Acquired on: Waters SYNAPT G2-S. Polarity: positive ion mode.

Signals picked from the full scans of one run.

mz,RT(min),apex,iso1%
237.148,5.11,8.8e2,-
225.110,5.14,4.7e3,-
243.102,5.14,4.0e3,-
443.195,5.14,1.4e3,-
316.071,5.14,6.8e2,-
241.074,5.16,2.3e3,-
287.118,5.18,9.6e2,-
240.159,5.19,2.2e3,-
301.107,5.19,1.1e3,-
271.096,5.21,6.6e3,-
447.128,5.21,4.8e3,-
285.076,5.26,4.1e3,-
225.110,5.36,4.7e3,-
241.075,5.36,3.7e3,-
301.106,5.36,1.6e3,-
351.017,5.41,2.3e3,-
372.167,5.51,1.9e3,-
263.162,5.55,8.5e2,-
289.107,5.56,3.9e3,-
235.133,5.56,2.2e3,-
144.992,5.58,1.2e3,-
411.198,5.62,3.4e3,-
209.117,5.68,3.7e3,-
236.168,5.70,1.0e3,-
266.137,5.73,3.9e3,-
263.163,5.73,1.2e3,-
279.157,5.75,3.2e3,-
109.102,5.76,1.5e3,-
239.164,5.78,2.1e3,-
1118.430,5.83,7.9e3,-
1037.452,5.85,6.4e3,-
982.807,5.85,6.3e3,-
1107.250,5.85,6.3e3,-
1038.339,5.87,7.2e3,164
933.610,5.87,6.2e3,-
1168.185,5.87,5.9e3,-
1045.848,5.87,5.7e3,-
935.163,5.87,5.7e3,-
1107.370,5.87,5.2e3,-
1099.015,5.88,7.0e3,-
1122.314,5.88,6.9e3,-
983.908,5.88,6.6e3,-
1107.194,5.88,5.9e3,-
1108.077,5.88,5.6e3,-
1176.206,5.88,4.3e3,144
1102.359,5.90,5.5e3,-
1037.684,5.92,5.8e3,-
1102.544,5.92,5.2e3,-
1038.568,5.95,7.6e3,-
1037.512,5.95,6.7e3,-
995.387,6.10,6.4e3,-
1037.015,6.25,2.8e3,-
982.328,6.27,1.9e3,-
1040.000,6.28,7.4e3,-
1039.340,6.28,6.1e3,-
984.855,6.28,2.5e3,-
985.546,6.30,6.5e3,-
936.256,6.30,1.5e3,-
1101.837,6.32,7.9e3,-
1101.190,6.32,6.3e3,-
985.537,6.35,6.8e3,-
462.268,6.35,2.9e3,-
1097.951,6.37,6.6e3,-
1169.263,6.37,4.7e3,-
985.480,6.37,4.4e3,-
1181.961,6.37,2.7e3,-
1168.841,6.39,7.1e3,-
1169.328,6.39,6.9e3,-
1097.897,6.39,6.7e3,-
1097.834,6.39,6.0e3,-
1181.898,6.39,3.9e3,-
237.149,6.40,3.6e3,-
1098.074,6.42,5.0e3,-
985.697,6.42,2.7e3,-
984.796,6.42,2.2e3,-
984.906,6.42,2.0e3,-
1097.670,6.44,5.2e3,-
1050.528,6.46,7.1e3,-
985.850,6.46,2.4e3,-
1097.489,6.48,2.6e3,-
1182.020,6.48,2.3e3,-
985.642,6.48,2.3e3,-
1169.568,6.48,2.1e3,75
985.377,6.48,1.4e3,-
1100.832,6.48,1.2e3,-
1169.396,6.50,7.6e3,-
936.459,6.50,5.7e3,-
984.744,6.50,2.1e3,94
984.850,6.50,1.6e3,-
1112.254,6.52,5.9e3,-
1100.596,6.54,3.1e3,-
1036.973,6.54,2.3e3,-
985.486,6.54,1.7e3,-
1039.955,6.55,2.0e3,-
1100.954,6.55,1.6e3,-
1170.641,6.55,9.7e2,-
1101.204,6.55,9.7e2,-
1170.151,6.57,2.0e3,-
1170.274,6.57,1.8e3,-
1181.582,6.59,7.0e3,-
